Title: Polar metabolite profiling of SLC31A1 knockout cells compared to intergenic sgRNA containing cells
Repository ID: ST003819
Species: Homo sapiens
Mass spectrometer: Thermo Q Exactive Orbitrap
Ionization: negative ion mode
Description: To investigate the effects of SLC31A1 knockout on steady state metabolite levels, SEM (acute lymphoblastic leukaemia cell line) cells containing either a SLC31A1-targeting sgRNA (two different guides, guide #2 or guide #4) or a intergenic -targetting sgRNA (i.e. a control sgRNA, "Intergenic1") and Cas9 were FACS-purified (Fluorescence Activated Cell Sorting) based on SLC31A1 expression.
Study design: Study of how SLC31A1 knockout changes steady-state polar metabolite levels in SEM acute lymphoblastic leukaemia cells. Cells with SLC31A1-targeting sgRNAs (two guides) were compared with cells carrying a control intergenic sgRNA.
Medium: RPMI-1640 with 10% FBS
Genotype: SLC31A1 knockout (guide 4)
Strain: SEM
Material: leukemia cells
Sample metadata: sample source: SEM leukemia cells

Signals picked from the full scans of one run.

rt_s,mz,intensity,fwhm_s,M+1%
768,275.041,1.2e6,29,-
768,200.986,7.1e5,47,-
768,229.959,5.8e5,67,-
768,125.007,2.9e5,27,-
768,136.040,2.4e5,22,-
768,226.018,2.2e5,45,-
769,136.994,9.0e5,38,-
769,76.970,9.0e5,351,-
769,125.002,8.4e5,28,-
769,110.991,7.6e5,49,-
769,161.009,7.0e5,12,-
769,125.995,5.1e5,43,-
769,139.994,4.2e5,45,-
769,331.050,1.9e5,13,-
770,257.030,4.8e5,35,-
770,138.986,4.8e5,42,-
770,299.041,4.6e5,29,-
770,405.068,3.1e5,48,-
770,154.047,2.4e5,41,-
771,151.994,9.0e5,45,-
771,458.902,7.6e5,33,20
771,166.054,5.3e5,354,-
771,197.914,5.3e5,31,-
771,219.968,2.5e5,27,-
772,289.020,8.9e5,20,-
772,197.999,4.5e5,20,-
772,198.059,4.1e5,41,-
772,171.030,4.0e5,27,-
772,108.992,3.7e5,40,-
772,394.062,3.3e5,12,-
772,197.971,2.9e5,34,-
772,167.989,2.3e5,30,-
772,154.005,2.1e5,42,-
772,198.954,2.1e5,340,-
772,198.040,1.7e5,30,-
773,304.031,1.3e6,13,13
773,260.041,7.4e5,14,12
773,461.057,4.0e5,19,-
773,142.999,3.7e5,12,-
773,433.063,3.3e5,40,-
773,229.976,2.3e5,133,-
773,381.068,2.0e5,54,-
773,197.046,1.8e5,21,-
775,372.057,8.1e5,14,14
775,356.008,4.5e5,15,-
775,213.004,3.7e5,26,-
775,72.993,1.9e5,9,-
776,201.004,1.9e6,10,8
776,301.020,1.6e6,33,-
776,99.009,7.4e5,16,-
776,125.024,5.3e5,22,-
777,317.052,2.0e6,19,17
777,127.004,9.4e5,15,-
777,383.026,2.1e5,18,-
777,139.040,1.9e5,15,-
777,363.038,1.8e5,49,-
778,309.046,1.6e6,47,12
778,291.036,7.8e5,78,-
778,185.009,5.7e5,14,-
778,267.015,2.6e5,23,-
778,384.003,1.8e5,14,-
778,112.987,1.8e5,7,-
779,240.015,2.7e5,14,-
779,331.067,2.2e5,33,-
780,352.052,6.5e5,33,-
780,295.031,5.3e5,27,-
780,193.035,2.8e5,61,-
780,290.052,2.4e5,21,-
780,269.030,2.3e5,165,-
780,392.055,2.0e5,25,-
782,521.983,1.6e6,14,12
782,265.020,6.2e5,16,-
782,357.047,4.6e5,111,-
783,543.951,6.6e5,15,27
783,271.473,2.8e5,9,-
785,75.009,1.3e6,19,-
785,170.994,6.1e5,12,-
786,145.014,1.6e6,14,6
786,87.009,1.4e6,13,-
786,320.062,5.5e5,13,-
786,340.031,2.4e5,14,-
787,276.072,1.0e6,13,11
787,112.988,8.9e5,11,-
787,379.052,4.5e5,59,14
789,391.052,1.3e6,28,-
789,477.069,4.1e5,16,-
789,251.041,3.0e5,23,-
789,339.057,2.6e5,37,-
790,507.080,1.0e6,18,21
790,506.083,2.9e5,15,-
790,252.999,2.4e5,19,-
791,371.026,8.5e5,16,17
791,228.999,3.9e5,15,-
791,505.064,1.8e5,13,-
793,350.036,2.2e5,14,-
793,419.064,1.9e5,13,-
794,177.041,3.0e5,13,-
796,353.036,7.4e5,15,-
796,233.030,5.7e5,41,-
796,254.031,4.0e5,13,-
